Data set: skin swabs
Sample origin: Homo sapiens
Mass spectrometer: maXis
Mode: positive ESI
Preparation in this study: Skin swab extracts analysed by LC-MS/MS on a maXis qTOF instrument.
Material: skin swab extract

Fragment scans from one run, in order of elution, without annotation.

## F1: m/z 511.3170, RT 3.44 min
# MZ, norm. int.
89.057, 676
117.090, 230
133.085, 1000
177.109, 752
221.136, 232
494.290, 197
494.796, 225
502.811, 716
503.316, 228
505.287, 245

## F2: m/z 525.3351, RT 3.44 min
# MZ, norm. int.
89.068, 487
113.041, 579
177.108, 1000
285.136, 520
311.081, 928
443.965, 487
504.571, 572
516.840, 842
523.150, 619
523.298, 553

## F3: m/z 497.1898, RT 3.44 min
# MZ, norm. int.
89.057, 316
103.037, 181
111.074, 220
133.084, 1000
134.091, 216
135.115, 158
155.093, 290
177.115, 387
283.173, 188
398.023, 158

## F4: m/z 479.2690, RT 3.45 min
# MZ, norm. int.
83.048, 342
133.083, 1000
207.121, 305
333.054, 275
394.330, 312
405.746, 409
421.241, 279
435.270, 305
476.301, 357
477.223, 572

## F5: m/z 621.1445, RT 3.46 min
# MZ, norm. int.
245.099, 40
311.079, 1000
312.082, 110

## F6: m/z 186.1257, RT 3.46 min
# MZ, norm. int.
128.943, 174
143.076, 147
145.104, 236
146.109, 219
149.088, 147
163.112, 998
164.115, 168
164.179, 174
181.123, 153
186.128, 1000

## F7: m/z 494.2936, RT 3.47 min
# MZ, norm. int.
89.057, 1000
149.093, 491
177.111, 812
199.126, 624
231.140, 385
240.013, 436
311.067, 417
333.068, 592
335.153, 395
494.298, 794

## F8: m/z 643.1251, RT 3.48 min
# MZ, norm. int.
155.095, 69
251.063, 60
333.062, 1000
334.023, 66
334.064, 360
335.053, 170
335.122, 56
360.247, 56
566.368, 69
600.352, 54

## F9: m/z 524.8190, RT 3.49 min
# MZ, norm. int.
89.057, 391
103.072, 178
133.086, 1000
134.092, 281
177.110, 618
221.144, 203
327.171, 145
327.212, 165
516.320, 157
523.265, 472

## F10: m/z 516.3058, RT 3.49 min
# MZ, norm. int.
80.055, 281
132.066, 248
133.084, 919
147.105, 369
155.087, 261
177.107, 1000
193.049, 243
219.138, 340
228.121, 304
237.071, 394

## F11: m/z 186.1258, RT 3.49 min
# MZ, norm. int.
127.945, 185
140.103, 342
145.080, 313
145.104, 498
146.099, 466
163.114, 1000
164.114, 329
164.157, 80
169.081, 209
181.125, 249

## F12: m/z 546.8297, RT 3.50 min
# MZ, norm. int.
89.057, 427
133.084, 1000
134.090, 113
177.111, 508
221.134, 431
243.146, 147
265.164, 161
309.189, 165
545.284, 260
546.835, 241

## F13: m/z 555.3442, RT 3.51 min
# MZ, norm. int.
89.058, 725
133.084, 1000
177.112, 749
221.136, 373
232.126, 236
309.192, 227
538.828, 280
546.839, 988
547.341, 720
549.319, 243

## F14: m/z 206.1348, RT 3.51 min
# MZ, norm. int.
93.070, 19
102.052, 77
149.095, 64
160.088, 88
160.127, 97
170.115, 164
172.028, 66
188.128, 151
206.138, 1000

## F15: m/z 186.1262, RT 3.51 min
# MZ, norm. int.
83.055, 438
127.091, 704
128.094, 541
128.949, 455
145.102, 777
163.111, 1000
164.117, 365
168.107, 360
169.120, 395
181.125, 421

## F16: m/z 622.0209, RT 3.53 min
# MZ, norm. int.
177.111, 68
239.152, 71
246.149, 52
267.940, 53
311.946, 59
539.238, 52
540.013, 111
608.678, 52
620.423, 135
622.028, 1000

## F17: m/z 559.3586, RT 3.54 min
# MZ, norm. int.
89.058, 647
133.085, 1000
134.089, 135
177.110, 643
193.048, 128
221.138, 416
243.148, 184
265.159, 142
309.187, 109
559.364, 144

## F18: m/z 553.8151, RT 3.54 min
# MZ, norm. int.
89.058, 243
103.037, 737
133.086, 246
177.107, 180
191.094, 199
235.117, 171
238.077, 196
404.970, 191
551.300, 1000
552.310, 562

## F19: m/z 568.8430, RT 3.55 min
# MZ, norm. int.
89.057, 326
133.087, 1000
175.098, 266
177.112, 219
191.087, 272
199.121, 276
243.145, 362
397.263, 207
567.306, 615
568.843, 289

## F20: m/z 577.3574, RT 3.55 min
# MZ, norm. int.
89.058, 724
133.083, 1000
177.115, 350
193.052, 996
221.144, 555
237.072, 526
563.274, 616
569.361, 344
569.868, 375
577.360, 779

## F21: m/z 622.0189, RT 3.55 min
# MZ, norm. int.
133.084, 62
235.151, 115
412.272, 49
455.992, 70
457.992, 49
475.996, 51
558.030, 83
603.389, 86
620.422, 451
622.028, 1000

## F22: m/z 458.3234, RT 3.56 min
# MZ, norm. int.
103.071, 221
115.074, 174
133.085, 223
206.083, 189
209.131, 257
293.059, 226
383.262, 204
441.302, 1000
442.305, 342
456.310, 234

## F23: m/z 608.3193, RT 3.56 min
# MZ, norm. int.
177.061, 255
228.119, 355
265.116, 255
268.196, 272
345.065, 310
555.774, 293
572.101, 276
604.836, 900
605.337, 1000
608.317, 255

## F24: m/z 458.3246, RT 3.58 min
# MZ, norm. int.
103.074, 214
104.077, 209
115.073, 314
133.079, 201
147.095, 273
161.117, 224
205.148, 556
304.177, 250
441.307, 1000
456.327, 224

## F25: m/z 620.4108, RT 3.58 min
# MZ, norm. int.
133.084, 541
177.086, 550
177.111, 663
193.046, 1000
237.088, 544
413.988, 512
475.997, 459
539.992, 500
604.402, 538
607.289, 439

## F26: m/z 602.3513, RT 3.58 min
# MZ, norm. int.
133.085, 1000
155.098, 292
177.109, 595
239.148, 269
265.163, 339
591.360, 398
593.844, 238
599.388, 330
599.881, 543
602.357, 292

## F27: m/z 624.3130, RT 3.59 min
# MZ, norm. int.
133.084, 555
177.111, 632
193.049, 1000
237.074, 513
607.294, 411
608.298, 280
615.348, 308
621.393, 376
621.895, 322
622.024, 822

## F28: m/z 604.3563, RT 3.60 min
# MZ, norm. int.
89.058, 112
102.066, 143
133.084, 1000
177.110, 485
193.050, 115
221.134, 145
237.070, 162
239.145, 120
265.164, 247
597.855, 135

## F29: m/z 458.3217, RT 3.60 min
# MZ, norm. int.
147.098, 217
177.119, 158
205.131, 189
249.143, 157
411.286, 190
428.136, 185
441.305, 1000
442.306, 261
455.286, 162
456.302, 180

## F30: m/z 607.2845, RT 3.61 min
# MZ, norm. int.
89.059, 341
124.080, 250
133.083, 936
155.100, 254
177.110, 1000
221.138, 421
222.147, 278
597.852, 278
604.349, 272
604.838, 299

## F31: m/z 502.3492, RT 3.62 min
# MZ, norm. int.
89.057, 232
161.123, 177
192.134, 162
263.188, 184
427.285, 188
445.772, 155
485.327, 1000
486.332, 256
500.302, 200
500.348, 216

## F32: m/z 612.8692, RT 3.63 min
# MZ, norm. int.
89.057, 1000
103.036, 815
177.107, 491
177.129, 383
265.172, 571
327.204, 550
441.264, 453
459.287, 345
571.357, 401
611.318, 362

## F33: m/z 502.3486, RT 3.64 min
# MZ, norm. int.
89.061, 146
103.075, 265
133.085, 150
147.101, 217
175.093, 213
205.089, 147
205.138, 357
485.332, 1000
487.343, 189
500.350, 187

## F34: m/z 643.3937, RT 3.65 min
# MZ, norm. int.
89.058, 1000
133.083, 513
177.111, 371
205.127, 242
236.107, 248
353.211, 271
502.060, 265
635.389, 360
635.897, 375
643.398, 712

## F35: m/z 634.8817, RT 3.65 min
# MZ, norm. int.
89.057, 391
102.067, 258
131.066, 394
133.085, 1000
177.107, 977
221.134, 302
222.141, 300
265.160, 443
617.467, 248
633.319, 290

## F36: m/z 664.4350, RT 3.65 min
# MZ, norm. int.
118.098, 375
131.071, 681
133.084, 847
177.112, 755
193.047, 383
221.136, 1000
237.073, 760
622.023, 420
647.422, 475
656.902, 926

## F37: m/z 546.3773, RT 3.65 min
# MZ, norm. int.
87.040, 220
103.073, 212
104.081, 320
214.141, 216
351.240, 198
395.256, 198
525.996, 202
529.364, 582
544.361, 231
546.382, 1000

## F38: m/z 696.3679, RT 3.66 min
# MZ, norm. int.
89.057, 621
177.121, 549
178.119, 693
289.171, 752
401.150, 517
459.726, 850
547.329, 504
667.363, 1000
679.378, 536
693.465, 791

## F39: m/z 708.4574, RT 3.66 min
# MZ, norm. int.
89.059, 701
133.086, 486
201.126, 332
277.140, 332
293.165, 336
337.209, 336
372.231, 352
502.140, 377
586.688, 470
691.439, 1000

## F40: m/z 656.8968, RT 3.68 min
# MZ, norm. int.
89.060, 1000
113.064, 312
133.083, 935
177.115, 530
178.112, 324
221.136, 330
354.221, 383
386.235, 389
653.870, 452
655.352, 975

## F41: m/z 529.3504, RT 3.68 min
# MZ, norm. int.
89.058, 500
131.068, 345
161.120, 490
241.176, 380
267.179, 363
284.065, 401
307.208, 384
367.259, 345
526.404, 373
529.354, 1000

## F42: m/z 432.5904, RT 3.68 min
# MZ, norm. int.
89.060, 836
125.093, 369
133.081, 1000
199.133, 515
205.082, 355
228.128, 447
311.221, 464
318.008, 311
322.912, 304
359.188, 314

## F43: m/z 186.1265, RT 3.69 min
# MZ, norm. int.
99.059, 164
127.069, 132
127.093, 144
142.087, 141
145.104, 396
158.112, 116
163.112, 1000
164.098, 116
181.127, 192
186.124, 593

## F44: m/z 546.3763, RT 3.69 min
# MZ, norm. int.
103.072, 174
105.088, 91
147.101, 279
192.153, 110
253.074, 90
281.184, 92
351.243, 128
529.357, 390
530.359, 170
546.381, 1000

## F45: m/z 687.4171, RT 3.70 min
# MZ, norm. int.
87.083, 458
89.059, 1000
102.064, 407
133.086, 542
175.090, 421
177.109, 547
221.135, 598
312.081, 467
367.140, 509
681.420, 453

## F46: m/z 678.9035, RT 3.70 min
# MZ, norm. int.
89.058, 287
103.040, 251
133.085, 1000
221.135, 375
228.119, 226
237.075, 392
499.894, 231
556.898, 226
582.383, 292
677.376, 267

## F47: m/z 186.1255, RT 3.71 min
# MZ, norm. int.
127.090, 82
142.072, 94
144.076, 95
144.890, 73
145.103, 516
158.123, 85
163.113, 786
164.114, 210
178.992, 89
186.129, 1000

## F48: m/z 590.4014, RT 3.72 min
# MZ, norm. int.
89.061, 383
103.074, 408
115.035, 278
129.094, 458
131.069, 323
147.100, 368
205.146, 284
369.245, 336
573.387, 1000
574.395, 311

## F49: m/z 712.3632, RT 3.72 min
# MZ, norm. int.
177.112, 317
187.147, 226
193.047, 458
228.114, 221
237.068, 263
495.265, 241
695.357, 378
709.442, 245
709.941, 384
712.373, 1000

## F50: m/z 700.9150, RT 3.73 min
# MZ, norm. int.
89.059, 441
133.083, 1000
215.129, 266
221.136, 320
263.143, 376
319.192, 287
427.774, 260
697.415, 370
698.387, 263
699.402, 438

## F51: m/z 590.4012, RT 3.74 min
# MZ, norm. int.
133.083, 233
147.100, 114
193.052, 74
219.159, 77
327.664, 72
517.280, 69
573.383, 305
574.391, 152
581.346, 78
590.410, 1000

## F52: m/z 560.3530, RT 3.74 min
# MZ, norm. int.
87.039, 583
101.056, 600
103.036, 535
228.119, 1000
234.143, 425
373.035, 351
418.207, 388
487.163, 416
543.337, 825
560.361, 927

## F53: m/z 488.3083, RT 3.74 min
# MZ, norm. int.
87.042, 297
89.059, 368
103.039, 185
117.087, 222
133.084, 1000
177.110, 587
221.135, 257
243.151, 253
353.223, 273
481.265, 203

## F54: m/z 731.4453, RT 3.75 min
# MZ, norm. int.
89.057, 688
175.098, 771
177.145, 1000
229.117, 807
339.068, 762
458.842, 854
471.041, 725
570.254, 762
680.384, 789
714.355, 752

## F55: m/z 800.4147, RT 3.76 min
# MZ, norm. int.
89.055, 201
193.047, 1000
194.054, 149
237.074, 339
238.078, 91
783.401, 129
784.419, 149
796.525, 107
797.529, 336
798.530, 116

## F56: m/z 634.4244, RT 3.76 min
# MZ, norm. int.
103.077, 75
147.098, 80
161.126, 76
178.090, 87
253.069, 77
488.295, 75
617.413, 176
618.423, 115
632.416, 104
634.434, 1000

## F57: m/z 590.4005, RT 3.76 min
# MZ, norm. int.
88.044, 495
133.085, 1000
134.068, 620
147.099, 891
175.095, 728
331.184, 495
413.204, 630
523.134, 500
543.329, 533
588.362, 538

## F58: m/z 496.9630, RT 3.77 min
# MZ, norm. int.
89.058, 542
117.089, 181
133.082, 1000
134.087, 157
177.107, 436
178.113, 229
215.125, 134
221.142, 205
239.114, 130
371.240, 165

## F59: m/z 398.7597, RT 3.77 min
# MZ, norm. int.
89.058, 286
101.065, 292
177.114, 338
191.104, 1000
223.128, 399
233.110, 282
282.934, 305
332.177, 364
345.177, 351
387.160, 305

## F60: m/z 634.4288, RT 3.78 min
# MZ, norm. int.
103.071, 42
131.070, 73
133.084, 45
250.167, 43
424.311, 48
509.211, 47
617.400, 183
618.426, 62
632.424, 74
634.436, 1000

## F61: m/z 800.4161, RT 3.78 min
# MZ, norm. int.
193.051, 278
194.054, 240
221.092, 214
237.072, 535
264.090, 213
281.096, 344
309.190, 180
603.547, 175
783.397, 353
800.425, 1000

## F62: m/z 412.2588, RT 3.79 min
# MZ, norm. int.
89.059, 235
133.081, 257
182.111, 181
193.048, 1000
199.126, 167
215.133, 162
237.075, 203
247.107, 176
300.970, 160
350.162, 172

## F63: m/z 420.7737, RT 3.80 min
# MZ, norm. int.
87.043, 197
89.065, 251
133.085, 574
149.033, 195
193.044, 1000
194.048, 409
237.074, 463
271.245, 197
341.211, 225
419.171, 212

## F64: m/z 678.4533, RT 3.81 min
# MZ, norm. int.
103.074, 491
133.082, 1000
157.083, 320
177.106, 622
239.111, 342
263.185, 316
395.171, 444
469.298, 316
632.846, 364
661.433, 575

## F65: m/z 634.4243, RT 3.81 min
# MZ, norm. int.
117.096, 563
118.054, 569
133.083, 763
149.068, 544
229.115, 587
337.215, 538
467.031, 531
617.404, 1000
618.284, 519
632.417, 831

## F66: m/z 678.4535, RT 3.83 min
# MZ, norm. int.
101.055, 533
133.084, 852
207.095, 288
219.127, 337
486.945, 328
632.190, 334
661.439, 1000
662.451, 323
676.401, 262
676.444, 570

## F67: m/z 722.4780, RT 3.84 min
# MZ, norm. int.
89.058, 96
133.082, 164
161.083, 99
161.112, 95
177.115, 97
277.177, 97
286.072, 94
623.391, 92
705.445, 149
722.486, 1000

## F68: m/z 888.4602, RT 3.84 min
# MZ, norm. int.
89.059, 145
133.083, 111
193.049, 1000
237.077, 734
263.093, 140
281.105, 184
282.112, 163
496.954, 111
524.994, 112
871.483, 151

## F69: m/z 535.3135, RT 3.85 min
# MZ, norm. int.
89.056, 471
117.086, 319
133.083, 1000
155.100, 152
177.109, 233
188.107, 164
199.129, 156
221.138, 336
222.144, 152
363.193, 144

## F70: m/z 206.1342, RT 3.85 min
# MZ, norm. int.
80.948, 27
95.080, 44
149.103, 45
164.939, 35
170.111, 11
183.174, 47
188.123, 133
206.136, 1000

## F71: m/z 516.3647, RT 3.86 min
# MZ, norm. int.
103.078, 557
117.092, 1000
208.100, 566
258.045, 429
325.229, 403
383.264, 416
394.118, 469
499.340, 575
500.361, 632
514.307, 420

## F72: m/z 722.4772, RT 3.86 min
# MZ, norm. int.
103.074, 64
133.091, 92
161.115, 85
169.120, 88
177.110, 97
191.122, 98
511.209, 65
520.883, 65
706.455, 136
722.486, 1000

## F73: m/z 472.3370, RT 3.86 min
# MZ, norm. int.
102.064, 197
103.075, 215
133.084, 243
173.115, 265
177.112, 336
193.047, 1000
279.191, 200
382.033, 219
449.740, 189
456.319, 342

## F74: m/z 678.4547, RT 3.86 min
# MZ, norm. int.
191.129, 130
195.109, 108
247.096, 127
268.119, 146
317.151, 121
355.214, 143
412.201, 173
676.371, 137
676.423, 129
678.458, 1000

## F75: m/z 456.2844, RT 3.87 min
# MZ, norm. int.
89.056, 233
124.078, 135
129.092, 104
135.091, 91
177.109, 153
189.132, 115
193.047, 1000
194.053, 292
205.143, 97
237.073, 94

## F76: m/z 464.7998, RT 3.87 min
# MZ, norm. int.
89.059, 217
89.082, 148
133.085, 235
149.021, 221
193.049, 1000
235.158, 159
237.077, 267
254.149, 157
367.229, 181
369.150, 324

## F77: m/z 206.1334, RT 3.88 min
# MZ, norm. int.
86.124, 54
152.105, 258
169.096, 272
170.115, 443
171.120, 502
183.016, 231
188.125, 1000
193.080, 249
203.019, 480

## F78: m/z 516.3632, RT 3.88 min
# MZ, norm. int.
101.062, 162
105.089, 146
117.089, 144
133.084, 163
161.117, 336
205.136, 186
307.214, 168
385.250, 166
499.343, 1000
499.800, 227

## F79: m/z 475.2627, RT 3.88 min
# MZ, norm. int.
133.083, 151
149.019, 171
177.109, 150
193.050, 1000
196.086, 156
221.139, 152
228.117, 165
237.077, 148
466.764, 368
469.246, 219

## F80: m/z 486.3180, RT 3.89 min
# MZ, norm. int.
87.044, 213
101.055, 182
133.084, 288
163.060, 225
193.050, 1000
307.212, 187
442.468, 178
469.299, 215
470.307, 328
486.320, 358

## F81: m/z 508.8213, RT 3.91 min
# MZ, norm. int.
99.079, 254
133.082, 564
147.100, 200
177.109, 444
193.049, 1000
228.117, 292
246.140, 198
272.173, 244
279.176, 200
427.188, 206

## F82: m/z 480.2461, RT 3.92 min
# MZ, norm. int.
89.060, 1000
133.087, 472
150.024, 388
174.071, 451
177.114, 402
193.045, 717
234.119, 461
237.077, 497
394.183, 465
477.282, 395

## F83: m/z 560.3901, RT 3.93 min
# MZ, norm. int.
133.085, 451
147.066, 190
147.095, 211
206.142, 187
240.127, 164
351.239, 146
543.365, 618
544.374, 273
549.290, 152
560.395, 1000

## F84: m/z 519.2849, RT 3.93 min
# MZ, norm. int.
89.058, 85
133.086, 214
193.047, 1000
221.134, 84
237.064, 128
238.078, 84
262.108, 100
510.789, 207
511.287, 122
511.776, 75

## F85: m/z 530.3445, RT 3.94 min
# MZ, norm. int.
89.057, 581
133.086, 520
175.070, 538
177.117, 693
191.122, 531
193.045, 1000
237.070, 610
245.190, 484
277.164, 657
513.332, 621

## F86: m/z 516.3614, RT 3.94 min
# MZ, norm. int.
89.057, 505
133.084, 670
134.086, 255
155.101, 222
193.046, 1000
237.075, 376
237.122, 196
462.261, 278
499.344, 263
514.341, 298

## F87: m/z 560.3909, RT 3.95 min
# MZ, norm. int.
109.074, 392
133.084, 471
249.171, 279
265.161, 335
267.173, 291
449.793, 361
543.380, 272
557.802, 272
558.393, 348
560.392, 1000

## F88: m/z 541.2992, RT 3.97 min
# MZ, norm. int.
133.087, 261
193.050, 1000
194.057, 294
208.154, 207
237.071, 305
263.179, 178
281.103, 383
411.227, 189
486.287, 207
535.264, 178

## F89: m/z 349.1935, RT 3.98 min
# MZ, norm. int.
193.125, 176
224.202, 238
241.164, 210
257.191, 203
285.184, 437
292.166, 169
303.199, 261
304.194, 293
331.149, 173
331.189, 1000

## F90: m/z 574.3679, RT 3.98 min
# MZ, norm. int.
87.043, 500
99.046, 611
101.056, 683
133.080, 878
165.124, 517
193.046, 1000
475.912, 494
513.179, 506
543.794, 661
557.343, 556

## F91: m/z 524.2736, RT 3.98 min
# MZ, norm. int.
89.060, 427
133.085, 731
146.090, 262
155.099, 488
177.110, 925
193.046, 1000
232.130, 316
237.075, 623
350.177, 250
353.204, 245

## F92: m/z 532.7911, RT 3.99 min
# MZ, norm. int.
89.056, 246
128.033, 151
149.026, 186
175.030, 151
193.049, 1000
276.844, 213
281.101, 284
347.122, 168
375.214, 168
530.350, 173

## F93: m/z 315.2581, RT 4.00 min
# MZ, norm. int.
211.145, 51
212.199, 1000
213.206, 103

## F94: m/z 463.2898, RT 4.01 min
# MZ, norm. int.
103.080, 520
124.079, 332
133.084, 1000
134.087, 355
182.120, 359
205.076, 359
213.142, 382
424.169, 362
452.269, 326
460.276, 378

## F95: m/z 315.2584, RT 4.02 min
# MZ, norm. int.
105.071, 155
119.083, 159
149.131, 193
197.130, 198
212.198, 1000
213.196, 177
244.130, 155
297.186, 173
300.207, 229
313.220, 229

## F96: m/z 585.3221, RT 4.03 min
# MZ, norm. int.
124.083, 224
193.047, 1000
221.144, 389
237.076, 884
281.107, 233
325.132, 230
463.244, 224
486.794, 254
533.792, 218
583.776, 260

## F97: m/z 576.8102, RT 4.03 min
# MZ, norm. int.
87.042, 570
193.043, 1000
194.048, 302
228.121, 289
237.070, 673
249.154, 313
276.126, 330
311.095, 302
416.715, 340
574.372, 406

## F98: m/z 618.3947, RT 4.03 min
# MZ, norm. int.
87.043, 125
89.058, 247
131.068, 144
133.082, 168
193.049, 234
237.076, 208
446.245, 138
613.011, 136
615.349, 125
618.401, 1000

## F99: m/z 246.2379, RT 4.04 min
# MZ, norm. int.
102.090, 47
127.112, 41
187.084, 54
187.220, 10
189.048, 44
223.049, 41
227.187, 143
232.045, 50
246.241, 1000

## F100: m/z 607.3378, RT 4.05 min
# MZ, norm. int.
133.082, 333
177.110, 252
188.100, 160
193.047, 1000
237.077, 655
281.103, 183
282.100, 153
325.124, 143
598.829, 341
607.334, 177

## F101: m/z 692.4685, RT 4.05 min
# MZ, norm. int.
87.041, 153
89.057, 275
117.089, 141
133.082, 159
188.120, 112
243.147, 116
298.168, 115
337.072, 117
690.462, 230
692.472, 1000

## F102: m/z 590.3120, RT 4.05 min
# MZ, norm. int.
133.083, 323
134.088, 189
176.079, 195
177.055, 198
193.049, 319
278.189, 1000
281.097, 284
371.160, 232
394.194, 208
579.295, 193

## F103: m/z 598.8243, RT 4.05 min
# MZ, norm. int.
89.057, 338
133.080, 448
147.065, 269
177.108, 396
193.048, 1000
237.074, 705
265.132, 264
436.242, 314
580.344, 293
596.357, 406

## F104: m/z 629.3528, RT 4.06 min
# MZ, norm. int.
133.086, 404
149.029, 172
177.107, 147
193.046, 1000
237.075, 562
325.118, 156
372.173, 232
620.845, 243
622.350, 219
629.361, 629

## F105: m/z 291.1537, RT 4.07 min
# MZ, norm. int.
120.940, 267
177.090, 180
184.123, 229
193.119, 185
215.173, 229
221.098, 224
245.155, 494
261.185, 190
273.147, 165
291.157, 1000

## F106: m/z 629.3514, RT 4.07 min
# MZ, norm. int.
117.085, 534
133.084, 495
177.109, 508
193.041, 1000
204.088, 350
237.074, 434
281.099, 531
313.186, 333
382.258, 375
485.288, 304

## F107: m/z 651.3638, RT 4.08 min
# MZ, norm. int.
110.031, 167
133.084, 789
193.048, 1000
237.077, 474
284.124, 239
325.135, 409
634.356, 172
642.876, 158
648.463, 140
648.835, 150

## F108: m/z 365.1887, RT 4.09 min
# MZ, norm. int.
121.101, 154
127.075, 145
161.054, 152
189.161, 176
213.128, 166
273.146, 152
285.181, 282
319.188, 261
347.183, 1000
349.194, 239

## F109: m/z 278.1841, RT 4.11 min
# MZ, norm. int.
91.051, 17
105.069, 20
117.067, 20
155.084, 17
178.076, 25
191.079, 32
203.081, 17
233.130, 120
234.137, 22
278.188, 1000

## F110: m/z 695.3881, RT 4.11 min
# MZ, norm. int.
89.067, 113
117.087, 150
158.093, 99
177.111, 95
193.048, 1000
237.074, 337
243.151, 91
263.097, 91
306.133, 116
686.880, 178

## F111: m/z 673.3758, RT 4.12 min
# MZ, norm. int.
113.060, 266
177.106, 213
193.043, 821
194.056, 275
237.076, 1000
328.153, 219
664.892, 369
665.367, 269
667.358, 286
673.385, 848

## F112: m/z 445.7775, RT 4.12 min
# MZ, norm. int.
89.062, 575
133.083, 1000
134.086, 384
147.063, 340
177.114, 589
193.052, 575
287.154, 392
293.196, 369
427.264, 381
431.259, 358

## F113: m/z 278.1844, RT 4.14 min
# MZ, norm. int.
105.065, 678
145.096, 282
178.074, 265
191.079, 745
192.094, 279
204.094, 299
213.156, 262
218.114, 289
233.131, 1000
243.135, 282

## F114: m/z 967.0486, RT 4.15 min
# MZ, norm. int.
228.116, 88
651.693, 85
789.987, 148
871.149, 75
907.314, 81
913.906, 65
922.010, 1000
922.307, 79
923.017, 287
924.016, 64

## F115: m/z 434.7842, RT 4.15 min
# MZ, norm. int.
89.058, 629
103.077, 654
115.033, 430
147.102, 541
213.013, 419
228.117, 1000
243.138, 452
251.148, 467
339.162, 463
415.215, 584

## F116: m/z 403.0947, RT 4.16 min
# MZ, norm. int.
149.020, 51
193.048, 1000
194.052, 74
237.074, 355
238.073, 51
341.064, 324
359.072, 393
360.077, 66
385.091, 664
386.092, 108

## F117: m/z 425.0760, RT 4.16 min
# MZ, norm. int.
89.058, 761
133.085, 1000
134.089, 506
146.069, 517
149.015, 483
203.122, 634
215.021, 384
280.179, 401
355.240, 401
407.334, 459

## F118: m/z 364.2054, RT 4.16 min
# MZ, norm. int.
162.110, 218
167.103, 157
215.149, 154
245.119, 146
255.174, 383
283.159, 226
316.199, 1000
334.203, 172
347.182, 251
364.205, 341
